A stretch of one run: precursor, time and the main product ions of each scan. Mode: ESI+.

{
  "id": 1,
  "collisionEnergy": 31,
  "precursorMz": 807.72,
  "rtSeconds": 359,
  "msms": {"455.51": 142, "481.18": 131, "549.91": 114, "572.02": 134, "609.35": 231, "649.16": 166, "655.42": 999, "656.44": 320, "672.58": 110, "706.95": 155, "747.22": 265, "749.81": 142, "751.23": 190, "774.30": 110, "779.55": 209, "789.33": 222, "793.17": 112, "795.86": 212}
}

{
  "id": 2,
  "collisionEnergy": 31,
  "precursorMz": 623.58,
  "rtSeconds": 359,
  "msms": {"258.04": 16, "314.07": 55, "368.50": 10, "370.13": 142, "370.79": 41, "424.70": 31, "426.29": 999, "428.00": 16, "453.08": 21, "475.16": 33, "496.91": 13, "514.95": 22, "583.23": 13, "587.23": 46, "588.30": 12}
}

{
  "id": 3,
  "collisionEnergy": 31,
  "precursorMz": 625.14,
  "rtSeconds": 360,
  "msms": {"314.14": 37, "314.95": 54, "315.85": 42, "370.38": 154, "371.34": 182, "372.21": 55, "426.45": 976, "427.38": 999, "428.24": 330, "429.43": 18, "453.13": 16, "455.06": 21, "475.17": 15, "476.32": 18, "477.21": 29, "587.27": 24, "588.46": 35, "589.27": 23}
}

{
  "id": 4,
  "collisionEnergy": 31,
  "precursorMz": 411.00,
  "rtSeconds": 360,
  "msms": {"255.39": 132, "344.80": 180, "347.33": 204, "349.96": 463, "350.78": 999, "354.14": 205, "363.99": 226, "365.12": 512, "366.09": 444, "367.08": 348, "378.57": 300, "379.33": 148, "380.51": 228, "381.17": 162, "382.96": 284, "393.17": 252, "394.71": 197, "396.77": 187}
}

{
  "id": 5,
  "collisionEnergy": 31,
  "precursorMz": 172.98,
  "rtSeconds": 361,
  "msms": {"140.94": 999, "158.83": 13}
}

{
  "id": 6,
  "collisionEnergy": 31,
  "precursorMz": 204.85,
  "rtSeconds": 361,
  "msms": {"84.25": 16, "100.04": 18, "154.31": 25, "157.25": 19, "158.09": 34, "159.02": 65, "160.01": 80, "160.95": 999, "162.33": 34, "163.02": 56, "170.13": 59, "172.03": 31, "172.94": 101, "176.17": 16, "177.09": 55, "178.96": 204, "186.21": 72, "187.20": 174}
}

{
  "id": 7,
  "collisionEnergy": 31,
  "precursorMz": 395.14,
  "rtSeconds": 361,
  "msms": {"152.27": 45, "153.08": 999, "263.99": 48, "264.80": 304, "364.78": 17}
}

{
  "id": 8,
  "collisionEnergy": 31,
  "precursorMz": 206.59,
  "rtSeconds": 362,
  "msms": {"133.14": 116, "150.17": 85, "151.08": 164, "160.46": 157, "161.09": 347, "162.00": 268, "163.05": 747, "165.15": 154, "173.95": 890, "175.02": 999, "177.09": 419, "179.02": 435, "188.20": 280, "189.12": 454, "191.11": 104, "191.95": 158, "192.95": 93, "195.08": 177}
}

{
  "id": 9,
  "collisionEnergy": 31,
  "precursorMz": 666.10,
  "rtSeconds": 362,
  "msms": {"507.14": 739, "508.02": 444, "509.16": 256, "518.47": 199, "604.89": 329, "618.95": 316, "620.33": 695, "621.58": 372, "622.69": 999, "625.09": 195, "633.57": 215, "634.71": 346, "636.59": 487, "640.83": 224, "646.41": 193, "647.50": 408, "648.53": 192, "650.89": 213}
}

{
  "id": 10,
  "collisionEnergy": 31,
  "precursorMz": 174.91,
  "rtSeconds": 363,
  "msms": {"143.00": 999}
}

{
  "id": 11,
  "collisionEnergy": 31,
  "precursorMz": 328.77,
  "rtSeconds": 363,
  "msms": {"294.90": 14, "296.75": 999, "313.82": 16, "314.54": 76}
}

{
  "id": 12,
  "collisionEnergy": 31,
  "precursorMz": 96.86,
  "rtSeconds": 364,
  "msms": {"54.93": 795, "79.21": 999, "97.09": 155}
}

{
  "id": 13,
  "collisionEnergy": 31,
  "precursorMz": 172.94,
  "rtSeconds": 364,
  "msms": {"141.08": 999, "158.83": 12}
}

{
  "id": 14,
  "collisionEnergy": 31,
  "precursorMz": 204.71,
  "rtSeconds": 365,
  "msms": {"84.15": 22, "144.00": 21, "149.17": 28, "154.09": 22, "158.09": 44, "159.00": 71, "160.28": 178, "160.97": 999, "162.01": 27, "163.01": 27, "169.30": 37, "170.16": 113, "172.08": 67, "173.08": 76, "177.01": 44, "178.92": 211, "186.06": 203, "187.08": 388}
}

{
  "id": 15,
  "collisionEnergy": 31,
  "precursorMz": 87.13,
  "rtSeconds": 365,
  "msms": {"55.08": 999, "56.37": 10, "57.22": 102, "69.14": 519, "87.16": 15}
}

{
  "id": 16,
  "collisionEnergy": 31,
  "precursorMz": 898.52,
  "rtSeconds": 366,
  "msms": {"337.37": 12, "339.46": 19, "599.49": 472, "601.49": 540, "603.59": 39, "769.64": 10, "863.70": 85, "879.56": 13, "881.65": 999}
}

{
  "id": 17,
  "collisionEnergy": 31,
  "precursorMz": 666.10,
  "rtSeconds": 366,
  "msms": {"352.58": 359, "383.19": 428, "513.39": 439, "523.36": 415, "553.48": 357, "591.39": 374, "593.68": 398, "606.03": 328, "609.29": 835, "619.12": 799, "620.90": 322, "633.23": 813, "636.45": 317, "641.75": 401, "647.54": 999, "649.70": 534, "653.33": 512, "664.51": 487}
}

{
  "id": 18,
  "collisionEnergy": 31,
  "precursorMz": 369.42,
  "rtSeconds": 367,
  "msms": {"135.19": 561, "147.20": 514, "149.18": 321, "161.15": 922, "175.17": 459, "189.23": 544, "201.13": 219, "203.17": 536, "215.21": 497, "217.31": 234, "229.17": 344, "233.23": 635, "243.21": 999, "247.21": 271, "257.25": 576, "259.27": 556, "273.22": 357, "287.34": 460}
}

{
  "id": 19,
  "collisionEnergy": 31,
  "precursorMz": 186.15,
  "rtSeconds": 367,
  "msms": {"110.04": 748, "111.12": 106, "123.08": 251, "125.17": 55, "126.07": 76, "139.14": 119, "140.31": 70, "141.05": 97, "142.09": 128, "143.09": 122, "149.16": 77, "151.09": 83, "153.06": 269, "154.09": 205, "157.02": 122, "167.06": 730, "168.24": 392, "169.01": 999}
}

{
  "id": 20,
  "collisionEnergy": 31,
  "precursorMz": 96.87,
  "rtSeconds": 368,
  "msms": {"55.06": 475, "69.21": 999}
}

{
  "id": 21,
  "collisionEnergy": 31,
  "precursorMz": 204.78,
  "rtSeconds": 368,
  "msms": {"85.13": 21, "145.16": 26, "149.15": 25, "154.13": 19, "158.06": 44, "159.06": 62, "160.02": 76, "160.98": 999, "162.09": 36, "163.10": 23, "171.99": 61, "173.02": 52, "176.09": 32, "177.13": 37, "179.03": 234, "186.15": 134, "187.18": 192, "188.19": 17}
}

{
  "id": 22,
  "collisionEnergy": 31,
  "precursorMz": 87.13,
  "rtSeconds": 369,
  "msms": {"55.10": 999, "56.99": 77, "69.16": 523, "87.15": 15}
}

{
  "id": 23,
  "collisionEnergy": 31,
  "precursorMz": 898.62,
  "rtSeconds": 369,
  "msms": {"337.24": 11, "339.29": 19, "599.49": 481, "600.95": 39, "601.57": 532, "603.56": 41, "783.54": 10, "863.68": 77, "881.63": 999}
}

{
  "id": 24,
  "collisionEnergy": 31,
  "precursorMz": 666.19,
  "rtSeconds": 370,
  "msms": {"381.21": 245, "552.77": 327, "575.03": 305, "580.47": 265, "602.03": 398, "603.08": 295, "605.25": 780, "606.16": 262, "609.29": 421, "620.18": 346, "621.11": 747, "622.40": 334, "629.10": 364, "633.02": 999, "634.78": 252, "637.02": 416, "647.54": 621, "648.92": 281}
}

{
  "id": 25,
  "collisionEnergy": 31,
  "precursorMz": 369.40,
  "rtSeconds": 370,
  "msms": {"135.10": 536, "147.17": 530, "149.08": 325, "161.14": 719, "175.17": 353, "189.16": 494, "201.23": 213, "203.20": 520, "215.26": 472, "217.24": 294, "219.20": 215, "229.21": 322, "233.33": 552, "243.17": 999, "257.25": 578, "259.18": 538, "273.21": 291, "287.30": 469}
}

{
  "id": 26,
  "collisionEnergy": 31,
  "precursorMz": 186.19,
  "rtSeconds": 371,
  "msms": {"110.08": 532, "111.07": 79, "123.14": 296, "126.16": 78, "139.06": 112, "140.18": 79, "141.04": 70, "142.08": 79, "143.03": 105, "149.06": 83, "151.09": 160, "153.08": 232, "154.02": 121, "155.01": 45, "157.01": 78, "167.07": 563, "168.18": 298, "169.01": 999}
}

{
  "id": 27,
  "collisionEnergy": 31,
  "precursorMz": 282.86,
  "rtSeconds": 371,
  "msms": {"153.11": 542, "210.97": 118, "219.95": 103, "223.03": 174, "236.02": 120, "237.02": 367, "238.08": 108, "238.98": 218, "247.19": 126, "249.97": 436, "251.04": 538, "253.09": 146, "255.09": 121, "264.28": 352, "265.17": 999, "266.90": 144, "267.91": 123, "268.82": 133}
}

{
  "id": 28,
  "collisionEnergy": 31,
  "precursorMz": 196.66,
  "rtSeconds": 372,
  "msms": {"85.17": 50, "95.17": 54, "137.17": 151, "139.02": 47, "150.14": 72, "151.15": 102, "152.02": 60, "152.92": 188, "154.02": 175, "163.95": 999, "165.06": 324, "166.32": 158, "166.99": 925, "168.14": 86, "169.01": 87, "178.10": 474, "179.02": 597, "183.06": 113}
}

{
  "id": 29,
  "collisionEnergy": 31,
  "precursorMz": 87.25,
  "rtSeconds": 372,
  "msms": {"55.15": 999, "57.18": 91, "59.11": 14, "69.16": 575}
}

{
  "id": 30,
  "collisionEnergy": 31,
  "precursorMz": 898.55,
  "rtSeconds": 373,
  "msms": {"319.38": 10, "337.34": 17, "339.42": 22, "525.39": 10, "599.48": 440, "601.47": 564, "603.60": 31, "755.48": 10, "769.48": 10, "783.52": 11, "863.65": 73, "881.63": 999}
}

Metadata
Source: Rattus norvegicus
Acquired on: Thermo Q Exactive Orbitrap
Material: brain tissue
Method: positive mode, reversed phase C18-PFP
Sample: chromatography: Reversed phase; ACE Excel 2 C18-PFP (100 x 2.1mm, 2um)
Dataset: Cocaine administration and withdrawal
